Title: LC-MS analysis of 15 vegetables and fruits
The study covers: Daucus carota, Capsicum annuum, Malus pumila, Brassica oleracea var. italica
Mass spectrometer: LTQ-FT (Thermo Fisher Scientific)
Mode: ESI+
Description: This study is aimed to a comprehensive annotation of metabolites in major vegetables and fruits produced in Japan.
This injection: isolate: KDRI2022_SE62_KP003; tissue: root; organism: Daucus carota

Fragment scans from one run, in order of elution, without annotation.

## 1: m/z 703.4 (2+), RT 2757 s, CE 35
Abundant [>33%]	659.1	650.1
Less abundant [8-33%]	1203.5	1076.5	1075.5	952.4	947.5	946.4	818.4	660.1	651.0	645.1
Low abundance [<8%]	1204.5	1065.5	953.6	819.4	815.4	695.0	602.5	591.3	341.0	240.2

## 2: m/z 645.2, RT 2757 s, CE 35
Abundant [>33%]	627.2	601.1
Low abundance [<8%]	634.0	615.0	596.7	583.3	559.1	372.8

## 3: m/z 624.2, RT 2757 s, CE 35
Abundant [>33%]	590.1	560.1
Less abundant [8-33%]	589.5	542.2	524.1	324.1	312.1
Low abundance [<8%]	613.6	609.3	607.2	601.7	562.3	547.5	541.0	418.3	402.2	378.0	342.0	341.1	325.0	323.2	311.1

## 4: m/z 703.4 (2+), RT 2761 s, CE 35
Abundant [>33%]	659.1	650.1
Less abundant [8-33%]	1203.6	1076.5	1075.5	952.5	946.5	818.4
Low abundance [<8%]	1204.6	1065.5	953.5	947.6	819.4	815.4	694.4	645.5	644.9	602.5	593.6	591.3	371.3	341.1

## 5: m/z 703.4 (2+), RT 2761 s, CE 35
Abundant [>33%]	659.1	650.2
Less abundant [8-33%]	1203.5	1076.5	1075.4	952.4	946.4	818.4	694.8	660.0	645.1
Low abundance [<8%]	1204.6	1065.5	953.5	947.5	815.5	651.0	593.6	591.1	454.1	341.1	240.1

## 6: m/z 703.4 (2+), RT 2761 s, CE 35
Abundant [>33%]	1075.4	659.6	658.9	650.2
Less abundant [8-33%]	1204.5	1203.6	1076.5	953.5	952.5	947.5	946.4	818.3	815.4	695.1	651.2	645.1	602.5	591.2	341.1
Low abundance [<8%]	1066.6	819.3	240.1

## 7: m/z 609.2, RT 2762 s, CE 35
Abundant [>33%]	591.2	590.5	466.9	463.0	219.1
Less abundant [8-33%]	589.3	573.0	572.4	568.0	565.2	547.6	546.8	475.0	447.1	371.2	349.2	341.1	327.2	264.8	203.1	175.0	174.1

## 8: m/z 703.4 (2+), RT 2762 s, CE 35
Abundant [>33%]	660.0	659.4	650.6
Less abundant [8-33%]	1204.6	1077.5	1076.5	1075.5	953.5	947.4	819.5	818.4	695.2	651.6	645.6
Low abundance [<8%]	1205.5	1066.5	948.5	946.4	602.9	593.9	533.8	341.0

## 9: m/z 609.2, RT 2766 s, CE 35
Abundant [>33%]	591.3	590.5	467.0	340.0	219.1
Less abundant [8-33%]	573.2	565.3	563.6	555.1	453.3	448.8	431.1	341.0	312.0	269.2	264.9	251.1	246.9	236.9	227.1	221.2	203.1

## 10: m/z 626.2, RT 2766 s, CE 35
Abundant [>33%]	608.8	590.9	219.1
Less abundant [8-33%]	617.4	590.2	537.4	467.0	411.1	236.9	201.1
Low abundance [<8%]	607.4	596.2	561.1	552.0	512.9	343.1	325.3	207.1	205.1	203.1	189.2	179.1

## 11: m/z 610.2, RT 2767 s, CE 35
Abundant [>33%]	592.1	591.4	468.2	467.4	340.4	220.0
Less abundant [8-33%]	574.2	555.7	539.2	538.2	454.1	453.1	451.9	437.5	341.2	325.9	270.3	257.2	252.2	246.8	219.1	203.0

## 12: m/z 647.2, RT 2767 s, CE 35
Abundant [>33%]	603.2
Less abundant [8-33%]	629.0
Low abundance [<8%]	639.1	626.7	611.2	607.4	561.3	518.3	482.0	460.6	438.9	398.4

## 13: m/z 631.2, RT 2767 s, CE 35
Abundant [>33%]	587.2
Less abundant [8-33%]	613.3	545.2
Low abundance [<8%]	588.4	569.3

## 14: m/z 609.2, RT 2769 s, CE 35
Abundant [>33%]	591.0	590.3	467.0	453.2	340.2	269.2	219.1
Less abundant [8-33%]	573.2	562.4	454.1	449.1	341.2	311.7	251.2	201.0
Low abundance [<8%]	495.3	433.4	382.2	371.2	367.0	247.2	227.1

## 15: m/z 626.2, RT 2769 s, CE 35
Abundant [>33%]	608.7	219.1
Less abundant [8-33%]	607.1	591.1	590.4	467.1	236.8	189.0
Low abundance [<8%]	581.3	562.9	555.2	549.3	518.9	469.0	464.2	436.4	425.4	411.2	394.4	371.1	203.0	190.8

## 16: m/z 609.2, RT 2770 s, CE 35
Abundant [>33%]	592.0	591.3	454.2	341.1	340.1	270.1
Less abundant [8-33%]	596.1	592.6	574.1	555.9	478.5	467.9	466.9	426.1	413.0	342.1	269.2	253.1	228.1	227.0	220.2	190.2

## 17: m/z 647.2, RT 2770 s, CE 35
Abundant [>33%]	603.3
Less abundant [8-33%]	629.2	602.7	561.2
Low abundance [<8%]	641.3	628.5	485.3	398.6

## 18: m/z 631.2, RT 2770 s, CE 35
Abundant [>33%]	587.2
Less abundant [8-33%]	545.3
Low abundance [<8%]	613.2	588.2	569.4	383.2

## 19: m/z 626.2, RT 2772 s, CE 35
Abundant [>33%]	608.9	591.0	219.1
Less abundant [8-33%]	590.3	466.8
Low abundance [<8%]	608.2	594.2	588.9	581.3	579.7	553.4	543.1	505.2	467.4	448.9	431.1	411.4	408.9	371.4	265.0	236.8	189.0

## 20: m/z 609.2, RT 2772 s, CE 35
Abundant [>33%]	591.4	341.1	340.1
Less abundant [8-33%]	592.3	582.0	574.5	542.2	467.9	455.1	454.4	453.2	270.2	269.2	220.1	219.1
Low abundance [<8%]	601.8	569.0	495.3	466.9	355.1	265.0	251.4

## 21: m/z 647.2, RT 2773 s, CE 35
Abundant [>33%]	603.2
Less abundant [8-33%]	629.4
Low abundance [<8%]	628.1	574.1	561.4	495.3	406.7

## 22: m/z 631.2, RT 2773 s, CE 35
Abundant [>33%]	587.3
Less abundant [8-33%]	545.2
Low abundance [<8%]	613.2	588.3	569.2

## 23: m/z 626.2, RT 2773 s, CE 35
Abundant [>33%]	609.3	583.5	220.0
Less abundant [8-33%]	610.0	591.6	582.8	541.2	537.2	441.1	265.0	219.0
Low abundance [<8%]	585.9	568.2	564.4	563.2	561.4	523.5	467.8	465.2	455.2	444.3	188.8

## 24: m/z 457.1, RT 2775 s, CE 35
Abundant [>33%]	413.2
Less abundant [8-33%]	439.2
Low abundance [<8%]	438.2	426.1	411.6	371.1

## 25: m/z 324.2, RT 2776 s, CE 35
Abundant [>33%]	268.1
Low abundance [<8%]	212.0

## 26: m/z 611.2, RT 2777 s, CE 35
Abundant [>33%]	593.0	567.0
Less abundant [8-33%]	603.5	601.9	575.2	567.6	566.0	558.8	549.9	549.3	469.0	467.9	447.5	431.1	419.1	411.3	346.2	341.3	328.3	266.9	248.9	218.8

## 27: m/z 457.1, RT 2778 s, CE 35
Abundant [>33%]	413.2
Low abundance [<8%]	439.3	371.1	305.1

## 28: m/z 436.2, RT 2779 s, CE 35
Abundant [>33%]	418.4	400.9	391.2	383.0	248.9
Less abundant [8-33%]	427.6	417.3	393.3	390.5	365.0	355.2	347.2	231.0	211.1	153.0	135.0
Low abundance [<8%]	372.7	354.1	279.0	266.6	260.9	182.9

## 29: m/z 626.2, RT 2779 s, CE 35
Abundant [>33%]	610.0	609.3	591.4	583.4
Less abundant [8-33%]	598.4	565.3	537.6	220.0
Low abundance [<8%]	581.1	539.2	521.5	502.3	496.4	467.6	463.0	441.5	421.6	367.2	361.2	285.2	265.7	248.3

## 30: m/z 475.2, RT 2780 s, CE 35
Abundant [>33%]	457.2	413.2	209.1	149.0
Less abundant [8-33%]	466.6	458.2	439.1	431.3	401.2	387.0	385.8	385.1	369.3	335.1	322.8	294.9	287.2	244.8	229.0	226.9	191.0	181.2
